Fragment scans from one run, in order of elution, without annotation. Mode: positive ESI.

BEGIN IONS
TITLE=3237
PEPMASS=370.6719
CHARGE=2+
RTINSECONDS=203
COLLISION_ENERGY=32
222.0440 100
223.0479 70
242.1853 41
370.6710 38
129.1385 29
56.9650 29
112.1118 25
240.0560 23
204.0343 22
205.0372 20
241.0585 17
213.2074 16
85.0760 14
176.0394 13
352.1061 10
177.0409 9
362.1597 8
70.0656 8
110.0718 8
297.1455 7
158.1183 7
72.9598 5
224.0464 5
361.6704 5
84.0810 5
186.0220 5
305.1226 5
129.1044 5
86.0966 4
342.9458 4
120.0822 4
132.1527 4
135.6084 3
62.0179 3
222.0052 2
END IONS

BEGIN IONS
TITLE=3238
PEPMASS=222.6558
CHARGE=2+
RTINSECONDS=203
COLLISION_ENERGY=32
225.0431 100
207.0325 19
227.0218 9
209.0114 6
END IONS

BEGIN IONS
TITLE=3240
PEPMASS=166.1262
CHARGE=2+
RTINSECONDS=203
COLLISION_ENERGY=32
120.0810 100
131.0492 4
103.0543 2
107.0497 1
149.0601 1
END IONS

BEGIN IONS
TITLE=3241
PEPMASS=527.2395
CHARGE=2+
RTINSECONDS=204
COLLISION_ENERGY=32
200.1394 100
86.0966 43
110.0715 41
826.3443 40
88.0395 38
228.1347 36
213.0984 33
183.1131 25
155.1180 22
87.0554 19
584.2418 14
141.1025 14
827.3448 13
527.2457 12
949.4203 10
211.1080 10
226.0825 9
712.3014 9
518.7297 9
809.3196 8
249.0986 8
470.2194 7
84.0446 7
452.1909 7
221.1026 7
413.6803 7
101.0712 7
324.1388 6
695.2720 6
201.1441 6
243.1098 6
138.0918 6
950.4017 6
132.0775 5
325.1489 5
469.2135 5
END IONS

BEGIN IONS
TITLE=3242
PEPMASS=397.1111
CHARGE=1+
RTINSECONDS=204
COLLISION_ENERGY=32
210.0502 100
397.1098 3
266.0314 2
END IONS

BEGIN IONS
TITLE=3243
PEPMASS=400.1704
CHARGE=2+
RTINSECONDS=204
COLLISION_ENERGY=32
70.0653 100
116.0708 63
88.0391 17
501.2403 13
87.0550 12
140.0342 12
98.0236 10
196.0613 9
113.0705 9
348.1407 9
386.2123 8
141.0662 8
112.0863 8
641.2653 8
255.1080 8
157.0606 8
86.0959 7
581.2061 7
377.6590 6
466.1717 6
321.1335 5
339.6317 5
195.0761 5
640.2751 5
391.2000 5
268.0305 4
312.6197 4
615.2722 4
624.2416 4
348.6429 4
115.0865 4
123.0546 4
195.0395 4
291.1075 4
369.1535 4
102.0546 3
END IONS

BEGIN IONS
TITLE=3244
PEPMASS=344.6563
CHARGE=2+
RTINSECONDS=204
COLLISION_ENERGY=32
136.0771 100
322.6635 76
110.0716 67
182.0816 53
218.1270 41
232.1244 36
84.0803 35
165.0556 34
195.0889 33
314.1486 32
167.0938 29
88.0395 28
301.1429 27
283.6237 25
323.1698 23
407.2182 23
244.1263 22
70.0653 21
443.4547 21
156.4484 19
52.3026 17
END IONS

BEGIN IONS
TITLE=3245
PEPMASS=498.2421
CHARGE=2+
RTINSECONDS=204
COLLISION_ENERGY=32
110.0714 100
187.1442 41
84.0808 29
129.1028 29
86.0965 28
498.2352 15
84.0439 14
592.2735 14
195.0868 14
444.4585 11
210.0510 10
101.0708 10
106.0500 9
225.0974 8
592.6088 8
493.4833 7
167.0928 7
493.7393 6
352.2040 6
111.0740 6
557.2565 6
302.8093 5
226.1201 5
586.2739 5
83.0593 4
105.0668 4
591.9493 4
234.1272 4
142.1217 4
74.0601 4
156.0770 4
76.4697 3
69.0700 3
416.4726 3
END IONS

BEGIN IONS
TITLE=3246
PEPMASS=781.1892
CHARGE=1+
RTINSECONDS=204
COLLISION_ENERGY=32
210.0502 100
594.1281 30
407.0617 4
781.1899 2
211.0538 2
66.0099 1
117.9874 1
END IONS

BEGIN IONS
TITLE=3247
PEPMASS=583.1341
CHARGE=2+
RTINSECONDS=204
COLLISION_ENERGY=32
210.0506 100
956.2056 5
211.0539 5
84.0804 4
100.6205 4
108.7417 3
END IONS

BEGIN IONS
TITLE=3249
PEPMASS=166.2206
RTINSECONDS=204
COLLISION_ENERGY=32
120.0810 100
131.0494 3
103.0547 3
149.0596 2
107.0493 1
121.0847 1
END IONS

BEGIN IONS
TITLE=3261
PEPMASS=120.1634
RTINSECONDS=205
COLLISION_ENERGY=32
103.0544 100
93.0701 30
91.0545 7
END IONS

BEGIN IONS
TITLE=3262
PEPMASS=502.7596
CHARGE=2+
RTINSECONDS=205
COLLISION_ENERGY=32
502.7600 100
494.2477 35
494.7495 15
116.0707 11
445.7387 8
458.2553 6
143.0814 6
161.0916 5
380.1894 4
70.0652 4
189.0874 4
344.1988 4
102.0552 4
171.0764 3
335.6838 3
271.1651 3
112.0870 3
389.1974 3
279.6788 3
86.0963 3
133.0610 2
446.2377 2
115.0867 2
98.0598 2
458.7593 2
84.0442 2
74.0597 2
422.7401 2
485.7360 1
782.3846 1
445.2441 1
380.6889 1
231.1000 1
203.1047 1
799.4133 1
436.2353 1
END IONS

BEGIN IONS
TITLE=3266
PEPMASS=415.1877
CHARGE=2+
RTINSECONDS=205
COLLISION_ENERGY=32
129.1016 100
159.0770 69
141.0664 59
337.1503 47
262.1383 46
84.0814 43
187.0729 39
226.1213 36
84.0453 33
134.0466 29
102.0551 26
110.0721 26
70.0657 25
100.9468 23
160.0820 21
240.1345 20
108.5976 20
419.4684 19
128.8775 19
531.6345 18
102.1930 17
END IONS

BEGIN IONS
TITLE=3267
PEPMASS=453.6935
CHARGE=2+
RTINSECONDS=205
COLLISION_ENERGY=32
110.0716 100
84.0448 36
84.0809 34
129.1023 26
525.2369 26
443.2092 17
443.4626 17
304.1581 16
169.1343 13
449.7180 12
439.2112 10
195.0864 10
147.0762 9
126.0555 9
175.1179 9
403.9144 8
381.3081 8
139.3471 8
64.0408 7
END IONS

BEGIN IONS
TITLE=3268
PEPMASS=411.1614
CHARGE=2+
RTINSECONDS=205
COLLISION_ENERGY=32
389.1678 100
389.6640 26
72.0806 11
110.0719 11
70.0650 9
411.1599 9
325.7566 9
455.9263 9
98.7994 8
END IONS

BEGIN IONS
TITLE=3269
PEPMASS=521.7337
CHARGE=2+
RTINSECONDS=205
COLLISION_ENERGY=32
129.1023 100
84.0805 39
86.0964 37
110.0711 29
84.0444 22
200.1395 18
499.7194 18
88.0394 13
500.2199 13
87.0555 12
74.0595 9
183.1160 9
230.1507 9
955.9565 7
226.1223 7
106.0504 7
211.1090 7
87.0995 7
561.3300 7
107.0958 7
101.0705 7
491.2170 6
113.9536 6
129.0687 6
113.9374 6
130.1054 6
372.8500 5
END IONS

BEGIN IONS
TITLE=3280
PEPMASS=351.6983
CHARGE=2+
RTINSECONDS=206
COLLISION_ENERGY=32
351.6982 100
295.1563 42
84.0444 20
342.6947 11
102.0552 11
343.1884 10
222.6554 10
70.0654 10
286.1514 10
295.6572 9
86.0965 9
286.6443 9
287.1824 9
313.1696 7
166.1138 7
230.6337 6
112.0870 5
313.6680 5
175.1194 4
115.0864 4
288.2028 3
241.0847 3
290.1664 3
256.6245 2
314.1948 2
427.2752 2
343.6898 2
195.0758 2
167.0818 2
304.1676 2
556.3196 2
231.1381 2
71.0490 2
298.1870 2
158.0934 2
193.1328 2
END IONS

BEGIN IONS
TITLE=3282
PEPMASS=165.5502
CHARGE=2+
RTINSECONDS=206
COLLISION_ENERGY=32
120.0810 100
131.0491 3
103.0544 2
149.0598 2
107.0492 1
END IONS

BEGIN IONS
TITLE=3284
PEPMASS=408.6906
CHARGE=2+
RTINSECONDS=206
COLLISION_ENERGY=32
129.1025 100
408.6922 76
84.0810 42
72.0809 30
84.0444 29
328.1131 27
240.1337 26
262.1412 20
110.0594 18
400.1902 18
128.0707 17
373.1731 13
253.0823 13
399.1890 12
101.0708 12
102.0551 12
82.0655 10
363.1663 10
271.0919 10
239.1519 10
225.0890 10
134.0452 10
427.1808 9
199.0721 9
372.1890 9
546.2876 9
381.1757 9
344.1690 8
390.1989 8
310.1039 7
355.1606 6
155.0800 5
300.1158 5
130.1068 5
391.1739 5
399.6894 5
END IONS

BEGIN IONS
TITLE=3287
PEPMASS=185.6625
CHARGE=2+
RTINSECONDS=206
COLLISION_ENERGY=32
126.0551 100
84.0446 28
112.1124 22
144.0657 15
158.1176 14
144.9977 12
138.0552 10
168.0648 9
171.9958 8
170.9960 7
129.1382 6
98.0599 5
203.9373 5
130.9816 5
158.0131 4
84.0809 4
140.0030 4
124.0391 4
85.0759 4
86.0961 4
140.0696 3
84.9597 3
129.1024 3
106.9639 3
203.0165 3
127.0392 3
60.0445 3
97.0286 3
96.0445 3
98.5940 2
152.9672 2
97.0641 2
126.0867 2
158.9891 2
144.0012 2
82.0647 2
END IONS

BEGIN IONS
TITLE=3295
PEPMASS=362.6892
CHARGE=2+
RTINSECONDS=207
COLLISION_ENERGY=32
110.0714 100
84.0811 67
362.6882 52
324.5075 33
356.8411 30
187.1098 29
102.0548 25
129.1024 19
369.6823 18
88.0398 17
297.1422 17
321.1791 16
130.0871 16
84.0442 15
383.6829 14
500.2368 14
360.6743 14
85.6364 12
END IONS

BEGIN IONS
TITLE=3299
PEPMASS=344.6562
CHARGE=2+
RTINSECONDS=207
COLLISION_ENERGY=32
136.0755 100
322.6638 88
110.0719 69
84.0811 38
218.1254 32
72.0812 29
156.1487 28
323.1644 25
195.0871 24
182.0819 22
157.1541 20
314.1400 19
283.6173 19
335.6933 19
171.3203 17
81.9079 17
195.7561 15
59.9978 15
176.6815 15
END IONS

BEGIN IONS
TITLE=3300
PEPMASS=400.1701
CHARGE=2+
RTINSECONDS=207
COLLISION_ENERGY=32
70.0653 100
116.0705 61
129.1023 55
84.0443 54
84.0810 48
280.8064 40
133.8956 39
91.8045 39
85.7825 34
72.9232 33
END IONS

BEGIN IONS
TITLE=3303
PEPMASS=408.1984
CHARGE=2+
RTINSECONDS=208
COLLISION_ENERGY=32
129.1024 100
84.0809 43
408.1978 36
363.1666 32
240.1340 31
262.1392 25
84.0445 22
373.1724 22
327.1291 20
270.1080 20
72.0811 18
128.0707 17
101.0713 17
242.1144 16
110.0599 15
381.1758 14
134.0445 13
239.1501 13
399.6862 13
252.1413 13
546.2893 13
390.1988 11
102.0552 10
372.1916 10
113.0704 9
173.0940 9
399.1924 8
87.0554 8
400.1846 8
82.0654 7
337.1522 7
141.0668 7
391.1701 7
364.1678 6
96.0442 6
183.0761 6
END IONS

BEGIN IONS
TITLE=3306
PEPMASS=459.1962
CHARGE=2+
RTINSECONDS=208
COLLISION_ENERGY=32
129.1023 100
229.0833 79
185.0929 67
262.1392 54
84.0808 54
661.3117 51
84.0447 47
102.0552 45
72.0809 29
101.0707 26
257.0781 23
145.0620 23
240.1338 23
373.1709 22
239.1520 21
213.0873 21
172.0611 18
110.0714 18
128.0345 16
226.1212 15
134.0453 14
70.0652 13
662.3322 13
100.0398 13
128.0723 12
338.1962 11
546.2732 11
113.1252 11
218.9281 11
342.1864 11
380.8467 10
279.8945 10
191.7589 10
END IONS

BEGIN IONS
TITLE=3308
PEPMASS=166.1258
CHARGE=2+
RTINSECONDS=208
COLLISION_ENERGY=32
120.0810 100
131.0493 4
103.0545 2
121.0845 2
107.0490 1
149.0599 1
END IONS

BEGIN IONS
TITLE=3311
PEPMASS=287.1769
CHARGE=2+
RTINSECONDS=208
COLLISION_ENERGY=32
287.1779 100
230.6352 63
84.0445 16
70.0655 15
86.0964 14
175.1201 10
221.6314 9
225.6446 9
278.6644 9
166.1162 8
112.0879 8
231.1364 7
248.6506 7
102.0549 6
222.6568 6
192.1080 5
278.1728 5
82.0686 4
222.1257 4
191.6177 4
86.3173 4
END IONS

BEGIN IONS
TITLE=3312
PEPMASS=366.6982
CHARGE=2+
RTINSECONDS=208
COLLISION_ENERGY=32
129.1024 100
110.0712 88
138.0543 66
84.0445 53
72.0806 52
84.0808 51
127.0865 49
213.1229 47
70.0652 47
155.0804 41
309.6429 40
252.1337 38
357.6803 37
305.8244 34
112.4764 34
251.2556 34
77.4591 32
197.0971 29
END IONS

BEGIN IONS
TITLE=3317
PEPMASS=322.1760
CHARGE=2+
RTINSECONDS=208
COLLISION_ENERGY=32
277.1824 100
300.1805 88
110.0714 67
300.6834 61
102.0556 55
106.6588 54
79.7293 54
END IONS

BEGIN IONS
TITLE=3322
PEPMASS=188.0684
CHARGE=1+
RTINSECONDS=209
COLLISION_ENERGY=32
188.0664 100
173.9949 31
142.1053 15
86.0969 13
END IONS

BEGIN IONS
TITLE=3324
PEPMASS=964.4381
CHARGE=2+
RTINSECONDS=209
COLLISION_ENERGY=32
964.4361 100
209.1398 27
164.1182 14
237.1346 13
955.9268 6
334.1514 6
352.1618 6
652.2699 5
1276.5924 5
253.0931 5
1024.5181 5
955.4327 4
956.4240 4
846.3734 3
1277.6016 3
138.0662 2
904.3521 2
896.4298 2
210.1423 2
1691.7129 2
192.1134 2
653.2911 2
846.8722 2
1025.5271 2
1139.5547 2
1576.6930 2
423.1977 2
292.1291 2
873.9106 2
789.3509 2
290.1617 2
874.3961 1
1692.7260 1
788.8607 1
293.1134 1
215.1028 1
END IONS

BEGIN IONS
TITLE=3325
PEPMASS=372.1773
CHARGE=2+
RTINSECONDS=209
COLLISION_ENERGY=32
110.0716 100
372.1763 99
129.1024 58
136.0756 38
84.0807 30
267.6437 16
84.0451 15
319.1429 14
182.0829 12
240.1385 11
165.0556 11
195.1139 9
363.6693 8
222.1250 8
209.1406 8
70.0656 7
504.2225 7
259.1317 7
281.6427 7
237.1337 6
323.1436 5
562.2681 5
95.0601 5
164.1188 4
305.1398 4
121.0631 4
310.1874 4
223.1080 4
115.5527 3
66.1506 3
END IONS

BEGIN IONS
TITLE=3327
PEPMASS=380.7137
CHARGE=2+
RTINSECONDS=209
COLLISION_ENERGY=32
110.0713 100
86.0965 99
185.1647 95
129.1025 83
72.0809 42
548.2687 36
213.1601 31
84.0808 23
186.1239 22
209.1395 16
530.2603 12
419.2231 11
237.1354 11
297.1597 9
186.1657 8
402.1935 8
225.0986 7
234.1100 7
647.3231 7
315.1690 6
164.1192 6
384.1886 6
84.0446 6
549.2609 6
130.0514 6
302.7687 5
147.0768 5
130.1053 5
372.6694 5
283.0475 5
363.1436 5
362.1962 4
171.1116 4
214.1625 4
65.8136 4
195.1118 4
END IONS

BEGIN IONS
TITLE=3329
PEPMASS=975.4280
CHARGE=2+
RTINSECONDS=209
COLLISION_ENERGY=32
975.4156 100
674.2505 9
966.9088 9
966.4146 6
209.1401 6
967.4050 6
1276.6089 5
799.8500 5
1024.5253 5
926.3418 5
374.1424 3
164.1178 3
602.2673 3
800.3442 3
893.9099 3
675.2711 3
1277.6045 2
237.1341 2
894.3750 2
1025.5148 2
885.3815 2
927.3416 2
957.8969 2
334.1485 1
302.1553 1
885.9156 1
958.4013 1
967.8906 1
352.1618 1
791.3385 1
323.0972 1
884.8831 1
531.2252 1
575.1770 1
243.8263 1
559.2231 1
END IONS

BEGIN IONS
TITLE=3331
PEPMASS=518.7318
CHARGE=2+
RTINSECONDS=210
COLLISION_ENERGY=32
110.0715 100
209.1397 23
502.2253 20
136.0753 19
502.4731 17
84.0445 17
164.1176 10
72.0809 10
514.2386 9
237.1341 8
510.2247 8
182.0810 8
165.0538 8
514.4778 8
502.7260 8
509.7208 7
509.9766 7
101.0709 6
499.2228 6
83.0603 6
253.0943 6
88.0387 5
499.4677 5
505.7193 5
495.2090 4
111.0742 4
489.2014 4
87.0552 4
159.0765 4
352.1630 4
652.2634 4
334.1523 3
514.7251 3
93.0441 3
474.2138 3
505.4760 3
END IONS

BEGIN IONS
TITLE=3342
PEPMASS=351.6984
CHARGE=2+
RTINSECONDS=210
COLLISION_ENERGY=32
351.6982 100
295.1563 47
84.0444 23
110.0717 14
287.1807 12
102.0552 12
286.1502 12
334.1492 11
342.6937 10
70.0654 10
343.1884 10
86.0963 10
295.6583 9
286.6447 9
222.6562 9
313.1703 8
112.0872 7
166.1132 6
175.1190 6
230.6343 6
290.1632 4
115.0865 4
343.6837 4
237.1338 4
209.1392 4
256.6256 3
313.6670 3
288.2081 3
195.0767 2
268.6337 2
314.1933 2
71.0492 2
223.1580 2
241.0852 2
157.1104 2
414.2124 2
END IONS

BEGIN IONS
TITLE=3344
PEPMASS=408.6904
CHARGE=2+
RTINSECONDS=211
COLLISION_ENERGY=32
129.1025 100
102.0552 61
84.0445 57
140.0710 51
84.0808 41
130.0501 40
185.0929 37
147.0767 31
240.1347 27
213.0878 24
346.2086 23
475.2520 21
440.2145 19
293.6445 19
408.6920 18
74.0600 16
195.0765 15
110.0713 15
167.0818 14
218.1147 12
72.0807 11
101.0703 8
169.0621 8
586.2824 8
259.0954 8
399.6873 7
241.0835 7
262.1438 7
457.2404 7
155.1174 7
351.1702 6
139.0864 6
478.8531 6
258.1515 6
342.1311 6
200.1378 6
END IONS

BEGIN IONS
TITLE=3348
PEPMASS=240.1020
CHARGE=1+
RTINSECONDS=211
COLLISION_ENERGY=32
240.1020 100
60.0212 1
196.1134 1
60.0290 1
END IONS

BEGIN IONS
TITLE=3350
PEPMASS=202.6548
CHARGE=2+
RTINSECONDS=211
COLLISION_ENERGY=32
112.1122 100
129.1389 85
192.1021 81
146.0967 53
85.0760 19
189.0038 16
84.0810 11
120.0810 10
58.0655 8
193.1058 8
194.1417 7
347.2465 6
98.5944 5
170.9923 5
147.1000 4
72.0810 4
213.2084 4
113.1159 4
207.0180 4
185.0045 3
164.1071 3
156.1482 2
84.9597 2
194.6433 2
170.9156 2
202.6548 2
130.1424 1
146.1170 1
276.1678 1
105.0696 1
348.2457 1
196.1810 1
183.9132 1
161.0117 1
144.9974 1
173.9833 1
END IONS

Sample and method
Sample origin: Homo sapiens
Acquired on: Thermo Q Exactive HF-X Orbitrap
Run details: material: seminal plasma; clinical group: low semen quality; birth outcome: Live birth; chromatography: Reversed phase; Acquity UPLC HSS T3 C18 (100 x 2.1mm, 1.8um); seminal quality: LSQ
Study: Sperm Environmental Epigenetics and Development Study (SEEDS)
